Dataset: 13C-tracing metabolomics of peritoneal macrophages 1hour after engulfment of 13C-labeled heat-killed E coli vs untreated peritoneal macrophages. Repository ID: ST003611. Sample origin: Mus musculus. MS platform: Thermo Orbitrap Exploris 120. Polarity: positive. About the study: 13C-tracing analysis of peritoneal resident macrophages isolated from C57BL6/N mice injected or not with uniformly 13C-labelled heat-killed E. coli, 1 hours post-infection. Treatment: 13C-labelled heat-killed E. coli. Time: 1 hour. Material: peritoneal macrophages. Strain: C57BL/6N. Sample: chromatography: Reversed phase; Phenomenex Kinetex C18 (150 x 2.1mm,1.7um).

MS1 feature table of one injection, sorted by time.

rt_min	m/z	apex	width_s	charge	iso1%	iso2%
0.61	274.187	2.8e5	1	-	-	-
0.61	93.065	2.4e5	2	-	-	-
0.61	258.865	2.3e5	1	-	-	-
0.61	287.900	2.2e5	1	-	-	-
0.61	182.022	2.2e5	1	-	-	-
0.61	152.093	2.1e5	1	-	-	-
0.61	270.798	2.0e5	1	-	-	-
0.61	193.983	1.8e5	1	-	-	-
0.61	329.923	1.4e5	1	-	-	-
0.61	229.942	1.1e5	1	-	-	-
0.61	335.923	8.0e4	1	-	-	-
0.61	305.949	7.5e4	1	-	-	-
0.61	399.145	6.8e4	1	-	-	-
0.61	214.006	8.6e5	1	-	-	-
0.61	283.019	6.8e5	2	-	-	-
0.61	271.965	4.3e5	1	-	-	-
0.61	87.044	4.3e5	1	-	-	-
0.61	333.965	4.1e5	1	-	-	-
0.61	297.967	3.7e5	1	-	-	-
0.61	142.026	3.5e5	4	-	-	-
0.61	207.998	3.3e5	1	-	-	-
0.61	164.029	3.1e5	1	-	-	-
0.61	248.197	2.9e5	1	-	-	-
0.61	319.949	2.5e5	1	-	-	-
0.61	86.060	2.4e5	1	-	-	-
0.61	176.103	2.3e5	1	-	-	-
0.61	195.034	2.0e5	1	-	-	-
0.61	152.032	1.9e5	2	-	-	-
0.61	229.980	1.9e5	1	-	-	-
0.61	116.034	1.8e5	3	-	-	-
0.61	249.983	1.7e5	1	-	-	-
0.61	124.079	1.5e5	1	-	-	-
0.61	135.067	1.2e5	1	-	-	-
0.61	192.987	1.1e5	2	-	-	-
0.61	391.924	1.0e5	1	-	-	-
0.61	279.056	8.5e4	1	-	-	-
0.61	156.027	8.4e4	1	-	-	-
0.61	358.821	7.9e4	1	-	-	-
0.61	400.806	7.6e4	1	-	-	-
0.61	216.063	6.3e4	1	-	-	-
0.62	114.066	1.1e6	1	-	-	-
0.62	120.066	9.1e5	2	-	-	-
0.62	151.071	9.0e5	2	1	12	-
0.62	84.081	8.6e5	2	1	6	-
0.62	153.077	7.5e5	2	-	-	-
0.62	289.945	6.7e5	1	-	-	-
0.62	311.983	6.3e5	1	-	-	-
0.62	170.042	6.2e5	2	-	-	-
0.62	370.072	4.6e5	1	-	-	-
0.62	205.068	4.3e5	1	-	-	-
0.62	76.076	3.8e5	1	-	-	-
0.62	290.001	3.7e5	1	-	-	-
0.62	84.044	3.1e5	8	-	-	-
0.62	257.074	3.0e5	2	-	-	-
0.62	284.889	2.7e5	2	-	-	-
0.62	320.865	2.0e5	2	-	-	-
0.62	177.087	1.9e5	2	-	-	-
0.62	253.008	1.9e5	3	-	-	-
0.62	409.903	1.8e5	1	-	-	-
0.62	260.172	1.7e5	2	-	-	-
0.62	305.919	1.6e5	1	-	-	-
0.62	197.041	1.2e5	1	-	-	-
0.62	453.924	1.0e5	1	-	-	-
0.62	262.103	8.4e4	1	-	-	-
0.62	336.840	7.6e4	1	-	-	-
0.62	127.039	7.5e4	5	-	-	-
0.62	300.863	7.4e4	2	-	-	-
0.62	326.108	9.1e5	2	1	11	-
0.62	74.060	8.9e5	1	-	-	-
0.62	119.090	4.5e5	2	-	-	-
0.62	235.092	4.1e5	2	-	-	-
0.62	324.059	4.0e5	2	-	-	-
0.62	158.922	3.9e5	2	-	-	-
0.62	382.866	3.8e5	1	-	-	-
0.62	290.087	3.2e5	3	-	-	-
0.62	323.011	3.1e5	1	-	-	-
0.62	568.185	2.9e5	1	-	-	-
0.62	278.881	2.9e5	2	-	-	-
0.62	87.081	2.3e5	2	-	-	-
0.62	346.041	2.1e5	1	-	-	-
0.62	365.105	2.0e5	2	-	-	-
0.62	240.925	1.8e5	5	-	-	-
0.62	490.031	1.5e5	1	-	-	-
0.62	335.064	1.5e5	1	-	-	-
0.62	249.072	1.3e5	1	-	-	-
0.62	113.000	1.3e5	4	-	-	-
0.62	468.049	1.1e5	1	-	-	-
0.62	240.096	1.0e5	1	-	-	-
0.62	128.018	8.8e4	1	-	-	-
0.62	322.863	8.2e4	1	-	-	-
0.62	424.960	7.5e4	1	-	-	-
0.62	227.064	6.5e4	1	-	-	-
0.62	146.118	1.2e6	2	1	8	-
0.62	125.037	5.8e5	1	-	-	-
0.62	161.092	5.0e5	1	-	-	-
0.62	686.098	4.8e5	1	-	-	-
0.62	212.043	4.3e5	5	-	-	-
0.62	124.023	3.2e5	1	-	-	-
0.62	310.113	2.5e5	1	-	-	-
0.62	332.095	2.5e5	2	-	-	-
0.62	546.203	2.2e5	2	-	-	-
0.62	218.113	1.8e5	3	-	-	-
0.62	216.014	1.1e5	2	-	-	-
0.62	299.258	7.1e4	1	-	-	-
0.63	347.025	1.2e6	1	-	-	-
0.63	117.074	6.5e5	1	-	-	-
0.63	392.034	6.3e5	1	-	-	-
0.63	406.132	4.5e5	1	-	-	-
0.63	255.145	3.6e5	2	-	-	-
0.63	119.081	3.4e5	1	-	-	-
0.63	217.082	3.4e5	1	-	-	-
0.63	369.007	2.8e5	1	-	-	-
0.63	249.108	2.6e5	2	-	-	-
0.63	191.103	2.6e5	2	-	-	-
0.63	263.087	2.1e5	2	-	-	-
0.63	101.096	1.7e5	4	-	-	-
0.63	384.150	1.4e5	2	-	-	-
0.63	205.082	1.3e5	1	-	-	-
0.63	274.092	9.9e4	1	-	-	-
0.63	247.042	1.1e6	1	-	-	-
0.63	260.197	9.2e5	1	-	-	-
0.63	413.746	8.7e5	1	-	-	-
0.63	130.602	8.4e5	1	-	-	-
0.63	134.118	6.9e5	1	-	-	-
0.63	177.039	5.3e5	1	-	-	-
0.63	144.605	5.2e5	1	-	-	-
0.63	230.096	4.4e5	1	1	25	-
0.63	436.243	4.3e5	1	-	-	-
0.63	227.124	4.3e5	2	-	-	-
0.63	473.266	3.9e5	1	-	-	-
0.63	386.047	3.6e5	1	-	-	-
0.63	274.187	3.4e5	1	-	-	-
0.63	134.027	3.1e5	1	-	-	-
0.63	179.048	2.8e5	1	-	-	-
0.63	412.743	2.7e5	1	-	-	-
0.63	349.067	2.6e5	1	-	-	-
0.63	112.051	1.8e5	2	-	-	-
0.63	277.103	1.8e5	1	-	-	-
0.63	173.092	1.7e5	1	-	-	-
0.63	144.102	1.6e5	2	-	-	-
0.63	201.087	1.4e5	1	-	-	-
0.64	175.108	1.2e6	1	-	-	-
0.64	229.155	1.1e6	1	-	-	-
0.64	123.055	1.0e6	1	-	-	-
0.64	202.180	8.6e5	1	-	-	-
0.64	294.181	8.5e5	1	-	-	-
0.64	205.118	8.3e5	1	-	-	-
0.64	147.594	8.1e5	1	-	-	-
0.64	173.078	8.1e5	1	-	-	-
0.64	322.187	8.0e5	1	-	-	-
0.64	233.113	7.7e5	1	-	-	-
0.64	194.117	7.2e5	1	-	-	-
0.64	357.716	7.1e5	1	-	-	-
0.64	165.055	6.7e5	1	-	-	-
0.64	217.155	6.0e5	1	-	-	-
0.64	139.050	6.0e5	1	-	-	-
0.64	352.055	5.9e5	1	-	-	-
0.64	72.081	5.9e5	1	-	-	-
0.64	713.422	5.9e5	1	1	47	-
0.64	187.108	5.4e5	1	-	-	-
0.64	269.161	5.3e5	1	-	-	-
0.64	349.054	5.2e5	1	-	-	-
0.64	338.182	5.2e5	1	-	-	-
0.64	108.081	5.1e5	1	-	-	-
0.64	237.123	4.9e5	1	-	-	-
0.64	120.081	4.9e5	1	-	-	-
0.64	155.075	4.5e5	1	-	-	-
0.64	215.139	4.5e5	1	-	-	-
0.64	136.115	4.1e5	1	-	-	-
0.64	369.082	4.1e5	1	-	-	-
0.64	749.399	3.8e5	1	-	-	-
0.64	267.134	3.6e5	1	-	-	-
0.64	232.129	3.6e5	1	-	-	-
0.64	413.244	3.6e5	1	-	-	-
0.64	171.149	3.6e5	6	-	-	-
0.64	153.041	3.5e5	1	-	-	-
0.64	305.155	3.2e5	1	-	-	-
0.64	251.070	3.2e5	1	-	-	-
0.64	241.116	3.2e5	1	-	-	-
0.64	198.087	3.1e5	1	-	-	-
0.64	316.212	2.9e5	1	-	-	-
0.64	770.566	2.8e5	1	3	78	-
0.64	246.181	2.8e5	1	-	-	-
0.64	161.128	2.7e5	2	-	-	-
0.64	435.741	2.6e5	1	-	-	-
0.64	766.418	2.4e5	1	-	-	-
0.64	159.028	2.4e5	1	-	-	-
0.64	531.347	2.3e5	1	-	-	-
0.64	344.089	2.3e5	1	-	-	-
0.64	310.176	2.2e5	1	-	-	-
0.64	130.086	2.2e5	2	-	-	-
0.64	287.145	2.2e5	1	-	-	-
0.64	425.775	2.1e5	1	-	-	-
0.64	76.094	2.0e5	1	-	-	-
0.64	276.155	1.9e5	1	-	-	-
0.64	170.081	1.9e5	1	-	-	-
0.64	271.075	1.8e5	1	-	-	-
0.64	74.096	1.8e5	2	-	-	-
0.64	255.131	1.8e5	1	-	-	-
0.64	243.134	1.8e5	1	-	-	-
0.64	419.775	1.8e5	1	-	-	-
0.64	385.121	1.7e5	1	-	-	-
0.64	244.129	1.7e5	1	-	-	-
0.64	295.129	1.5e5	1	-	-	-
0.64	307.044	1.5e5	1	-	-	-
0.64	405.209	1.5e5	1	-	-	-
0.64	646.627	1.4e5	1	-	-	-
0.64	277.032	1.4e5	1	-	-	-
0.64	367.111	1.3e5	1	-	-	-
0.64	223.075	1.3e5	1	-	-	-
0.64	754.063	1.3e5	1	-	-	-
0.64	221.003	1.2e5	1	-	-	-
0.64	374.037	1.2e5	1	-	-	-
0.64	282.142	1.2e5	1	-	-	-
0.64	371.036	1.2e5	1	-	-	-
0.64	276.181	9.4e4	1	-	-	-
0.64	136.062	8.7e4	2	-	-	-
0.64	100.989	8.5e4	5	-	-	-
0.64	261.131	7.0e5	2	-	-	-
0.64	148.043	5.4e5	1	-	-	-
0.64	231.170	4.9e5	2	-	-	-
0.64	260.106	3.8e5	1	-	-	-
0.64	172.977	2.9e5	2	-	-	-
0.64	231.084	2.7e5	1	-	-	-
0.64	275.110	2.6e5	1	-	-	-
0.64	195.123	2.3e5	2	-	-	-
0.64	239.149	1.3e5	2	-	-	-
0.64	114.055	1.2e5	3	-	-	-
0.64	144.066	8.7e4	3	-	-	-
0.65	140.011	1.8e5	5	-	-	-
0.65	243.026	1.4e5	5	-	-	-
0.65	253.216	6.5e4	67	-	-	-
0.65	225.016	6.1e4	3	-	-	-
0.65	106.078	6.0e4	2	-	-	-
0.66	382.866	1.5e5	4	-	-	-
0.66	317.056	1.3e5	7	-	-	-
0.66	283.070	9.0e4	2	-	-	-
0.66	222.889	8.6e4	2	-	-	-
0.66	162.097	5.8e4	1	-	-	-
0.66	146.027	6.1e5	6	1	5	-
0.66	262.907	6.0e5	3	-	-	-
0.66	100.076	2.6e5	65	-	-	-
0.66	269.095	2.1e5	3	-	-	-
0.66	263.142	1.1e5	2	-	-	-
0.66	191.040	7.8e4	2	-	-	-
0.66	329.150	7.3e4	2	-	-	-
0.66	284.889	7.0e4	2	-	-	-
0.66	392.985	6.7e4	3	-	-	-
0.66	320.865	6.5e4	2	-	-	-
0.66	96.922	6.2e4	2	-	-	-
0.66	297.967	6.1e4	2	-	-	-
0.66	85.076	5.7e4	4	-	-	-
0.66	355.011	1.7e5	5	-	-	-
0.66	465.968	1.5e5	5	-	-	-
0.66	278.881	1.2e5	3	-	-	-
0.66	389.973	1.1e5	5	-	-	-
0.66	357.008	1.0e5	4	-	-	-
0.66	102.092	7.2e4	6	-	-	-
0.66	302.019	6.5e4	6	-	-	-
0.66	180.102	6.1e4	2	-	-	-
0.67	367.991	3.7e5	6	-	-	-
0.67	381.986	1.2e5	5	-	-	-
0.67	457.021	7.0e4	6	-	-	-
0.67	259.113	6.3e4	2	-	-	-
0.67	560.079	1.1e5	6	-	-	-
0.67	230.964	1.1e5	5	-	-	-
0.67	344.014	9.1e4	7	-	-	-
0.67	390.988	7.4e4	3	-	-	-
0.67	359.007	6.3e4	4	-	-	-
0.67	487.950	6.2e4	5	-	-	-
0.67	293.087	5.8e4	2	-	-	-
0.68	443.986	1.9e5	5	-	-	-
0.68	130.159	1.2e5	4	-	-	-
0.68	350.015	1.0e5	4	-	-	-
0.68	435.039	9.3e4	5	-	-	-
0.68	187.000	4.9e5	9	-	-	-
0.68	337.062	2.7e5	7	1	12	-
0.68	349.018	1.4e5	8	-	-	-
0.68	189.087	9.6e4	6	-	-	-
0.68	256.263	6.9e4	14	-	-	-
0.69	83.060	1.0e5	6	-	-	-
0.69	174.012	7.3e4	7	-	-	-
0.69	113.071	6.2e4	7	-	-	-
0.69	608.089	5.8e4	10	-	-	-
0.69	208.982	3.0e5	8	-	-	-
0.69	331.054	1.9e5	6	-	-	-
0.69	218.984	1.9e5	6	-	-	-
0.69	448.291	7.9e4	7	-	-	-
0.70	295.102	1.5e5	8	-	-	-
0.70	275.935	6.9e4	5	-	-	-
0.70	177.958	1.0e5	6	-	-	-
0.70	160.060	7.5e4	8	-	-	-
0.71	174.957	1.0e5	6	-	-	-
0.71	203.007	8.3e4	6	-	-	-
0.71	119.001	7.3e4	5	-	-	-
0.71	372.545	5.8e4	6	-	-	-
0.71	172.956	2.7e5	6	-	-	-
0.71	236.957	1.3e5	7	-	-	-
0.71	234.957	1.2e5	6	-	-	-
0.71	229.907	6.4e4	4	-	-	-
0.71	291.907	6.0e4	5	-	-	-
0.71	88.076	6.8e4	12	-	-	-
0.72	123.055	9.3e5	6	-	-	-
0.72	175.119	1.1e5	4	-	-	-
0.73	195.968	2.0e5	8	-	-	-
0.73	224.948	8.5e4	8	-	-	-
0.73	175.031	1.5e5	5	2	16	-
0.73	193.930	1.4e5	7	-	-	-
0.73	134.039	1.0e5	5	-	-	-
0.73	441.189	6.0e4	9	-	-	-
0.74	143.040	1.1e5	52	-	-	-
0.74	347.017	8.5e4	6	-	-	-
0.74	211.941	8.3e4	6	-	-	-
0.74	168.983	7.7e4	7	-	-	-
0.74	110.020	7.2e5	16	-	-	-
0.74	127.979	8.9e4	5	-	-	-
0.74	105.520	7.8e4	5	-	-	-
0.74	97.534	7.5e4	6	-	-	-
0.75	293.087	8.1e4	8	-	-	-
0.75	294.096	7.8e4	8	-	-	-
0.75	99.531	5.8e5	28	-	-	-
0.75	166.026	1.1e5	5	-	-	-
0.75	293.109	7.8e4	8	-	-	-
0.75	247.093	6.4e4	8	-	-	-
0.76	371.020	7.1e4	11	-	-	-
0.76	186.993	6.1e4	12	-	-	-
0.77	293.106	7.2e4	8	-	-	-
0.78	182.029	5.7e4	10	-	-	-
0.78	204.123	6.9e5	3	1	10	4
0.78	428.037	7.6e4	10	-	-	-
0.78	169.036	7.4e4	3	-	-	-
0.78	322.993	5.9e4	30	-	-	-
0.79	123.055	8.3e5	3	1	7	-
0.79	311.101	8.0e4	3	-	-	-
0.80	81.521	9.7e5	7	-	-	-
0.80	150.058	4.6e5	3	1	8	5
0.80	137.046	2.6e5	3	-	-	-
0.80	166.053	1.2e5	3	-	-	-
0.80	175.108	7.5e4	2	-	-	-
0.80	159.028	1.2e5	2	-	-	-
0.80	215.016	8.2e4	3	-	-	-
0.80	147.594	1.2e5	2	-	-	-
0.80	413.746	9.1e4	2	-	-	-
0.80	246.145	6.3e4	2	-	-	-
0.81	248.149	8.4e4	2	-	-	-
0.81	153.041	6.9e4	3	-	-	-
0.81	268.104	7.0e5	2	1	9	-
0.81	219.134	3.5e5	3	1	9	-
0.82	182.081	5.9e5	6	1	10	-
0.82	191.111	1.0e5	6	-	-	-
0.82	173.980	6.5e4	14	-	-	-
0.82	190.988	2.3e5	14	-	-	-
0.82	165.055	1.1e5	6	-	-	-
0.82	260.160	9.5e4	6	-	-	-
0.82	214.004	9.3e4	15	-	-	-
0.82	291.070	6.3e4	3	-	-	-
0.83	89.507	1.2e6	7	-	-	-
0.84	100.510	5.6e5	9	-	-	-
0.85	83.038	1.0e5	8	-	-	-
0.85	137.119	7.0e4	10	-	-	-
0.85	137.988	8.4e4	21	-	-	-
0.86	89.507	1.2e6	2	-	-	-
0.86	86.097	6.6e5	9	1	4	-
0.86	176.038	1.3e5	9	-	-	-
0.86	142.966	7.7e4	15	-	-	-
0.86	91.113	7.3e4	10	-	-	-
0.86	138.122	6.6e5	11	-	-	-
0.86	126.972	1.3e5	16	-	-	-
0.87	136.115	9.0e4	10	-	-	-
0.88	100.510	5.9e5	4	-	-	-
0.88	233.150	1.0e5	9	-	-	-
0.88	170.982	9.4e4	15	-	-	-
0.88	144.982	5.9e4	14	-	-	-
0.89	81.521	1.1e6	5	-	-	-
0.89	344.215	7.4e4	66	-	-	-
0.90	90.008	6.4e4	1	-	-	-
0.90	82.537	1.2e6	14	-	-	-
0.91	89.507	1.2e6	3	-	-	-
0.92	128.951	6.8e4	56	-	-	-
0.92	385.347	6.2e4	65	-	-	-
0.92	158.961	9.8e5	7	-	-	-
0.93	269.088	7.4e4	5	-	-	-
0.93	81.521	1.2e6	2	-	-	-
0.93	84.081	6.4e5	8	-	-	-
0.93	108.518	9.3e4	54	-	-	-
0.94	90.009	7.0e4	3	-	-	-
0.96	81.521	1.2e6	2	-	-	-
0.97	100.510	6.0e5	11	-	-	-
0.98	383.712	1.2e5	2	-	-	-
0.98	374.707	6.1e4	2	-	-	-
0.98	90.009	7.3e4	2	-	-	-
0.99	203.139	2.2e5	8	-	-	-
0.99	232.980	1.3e5	8	-	-	-
0.99	110.522	6.1e4	2	-	-	-
0.99	194.118	6.1e4	5	-	-	-
0.99	81.521	1.2e6	3	-	-	-
1.00	261.145	1.8e5	5	1	13	-
1.00	513.262	1.0e5	13	-	-	-
1.01	322.107	2.5e5	6	1	15	-
1.01	218.139	1.1e5	5	1	20	-
